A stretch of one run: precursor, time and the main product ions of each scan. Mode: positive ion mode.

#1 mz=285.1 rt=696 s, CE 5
57.7  30; 58.2  36; 60.0  100; 60.5  57; 62.0  36; 66.4  32; 73.9  59; 74.7  40; 85.7  46; 107.9  30; 115.2  36; 136.4  49; 139.3  41; 146.0  51; 161.1  35; 163.3  35; 168.9  44; 172.0  29; 176.3  63; 185.1  25; 201.1  29; 229.0  35; 232.2  46; 233.9  35; 235.0  87; 237.6  48; 239.1  51; 240.2  36; 246.4  36; 263.0  33; 283.3  49; 283.4  40; 285.1  33; 285.2  32; 285.3  32; 285.4  36.

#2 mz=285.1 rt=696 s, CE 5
59.1  38; 116.2  34; 123.1  15; 124.7  15; 146.2  29; 159.4  25; 174.4  38; 175.0  24; 184.3  18; 202.9  14; 210.8  14; 217.4  25; 240.9  16; 241.0  16; 243.2  29; 243.9  17; 245.9  18; 246.9  21; 251.8  21; 268.7  22; 285.1  14; 285.1  100; 285.1  73; 285.2  30; 285.3  14; 285.3  26.

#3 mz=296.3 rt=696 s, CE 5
55.7  51; 59.6  28; 80.6  37; 82.5  40; 85.7  62; 89.7  26; 93.1  32; 106.1  33; 112.8  33; 114.1  22; 119.1  26; 119.4  72; 121.1  29; 122.7  22; 128.5  32; 137.0  29; 138.5  54; 148.1  64; 150.5  23; 156.1  38; 174.2  36; 179.6  38; 198.1  42; 198.2  28; 222.1  25; 224.0  23; 224.8  100; 231.3  26; 232.1  22; 270.2  55; 272.5  94; 274.3  48; 288.0  52; 291.3  29; 296.1  71.

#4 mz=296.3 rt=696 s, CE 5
85.1  30; 130.7  18; 139.1  21; 191.0  32; 210.1  24; 245.4  40; 266.0  24; 281.7  20; 282.1  15; 283.0  25; 286.8  100; 296.3  13.

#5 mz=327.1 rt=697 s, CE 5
53.9  24; 54.9  11; 61.3  17; 65.1  24; 67.7  47; 73.3  16; 79.8  15; 80.8  19; 82.4  20; 111.3  25; 117.5  33; 121.8  26; 129.8  15; 133.4  20; 152.1  30; 152.8  19; 168.5  15; 190.9  15; 213.6  20; 214.1  15; 218.1  16; 228.4  21; 229.9  23; 230.6  19; 243.8  62; 244.4  20; 251.1  13; 274.7  12; 283.5  24; 287.1  16; 289.2  100; 327.1  58; 327.4  12.

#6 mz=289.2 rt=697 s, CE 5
55.2  36; 144.6  36; 145.2  47; 161.5  27; 207.1  21; 208.2  40; 221.2  24; 224.1  21; 233.3  41; 248.4  34; 261.1  34; 271.1  33; 289.1  41; 289.2  53; 289.2  100; 289.2  27.

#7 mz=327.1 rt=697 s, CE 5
94.7  60; 107.3  60; 127.8  38; 167.7  49; 175.0  42; 177.5  64; 194.1  51; 201.0  42; 215.0  33; 240.8  31; 253.1  33; 257.8  31; 286.3  67; 286.8  31; 289.1  38; 289.2  86; 312.1  50; 312.1  33; 316.9  100; 325.1  36; 327.1  40; 327.4  33.

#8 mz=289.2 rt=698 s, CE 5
52.0  13; 76.5  48; 109.4  14; 119.9  17; 201.0  14; 201.9  32; 274.2  26; 289.2  100.

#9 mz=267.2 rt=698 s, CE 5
51.7  16; 60.1  22; 61.0  18; 63.7  12; 68.8  12; 70.7  24; 72.5  13; 88.5  13; 90.0  12; 99.0  100; 101.6  12; 115.7  12; 131.6  15; 133.4  18; 138.2  12; 155.0  26; 159.1  14; 181.0  12; 185.9  15; 195.3  13; 205.7  15; 205.8  16; 211.8  25; 213.1  18; 218.1  17; 236.5  32; 236.7  15; 240.2  15; 240.6  18; 241.1  15; 241.1  20; 244.2  24; 251.1  15; 267.1  12; 267.2  22; 267.2  18.

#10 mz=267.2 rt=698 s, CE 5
55.1  22; 85.1  19; 99.0  100; 107.3  7; 110.1  7; 145.0  10; 149.6  14; 153.2  5; 155.1  30; 161.0  7; 183.1  9; 210.1  9; 211.6  5; 213.0  8; 226.8  5; 226.9  10; 236.0  7; 240.1  6; 241.1  12; 249.1  9; 261.6  20; 267.2  11.

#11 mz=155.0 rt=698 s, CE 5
51.6  44; 53.2  26; 54.5  41; 65.1  21; 65.4  23; 69.6  86; 71.3  29; 77.0  27; 79.9  21; 83.3  21; 87.9  29; 90.0  29; 91.4  21; 94.0  39; 97.1  25; 106.3  37; 113.0  100; 113.8  24; 114.0  83; 114.4  56; 116.1  54; 117.5  69; 128.3  40; 136.1  37; 144.8  27; 152.8  36; 155.1  28; 155.4  33.

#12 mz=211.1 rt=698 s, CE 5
81.0  100; 96.8  87; 99.0  51; 104.3  82; 122.8  46; 123.1  51; 159.8  90; 171.0  62; 200.7  64; 211.2  54.

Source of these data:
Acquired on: Waters SYNAPT G2-S
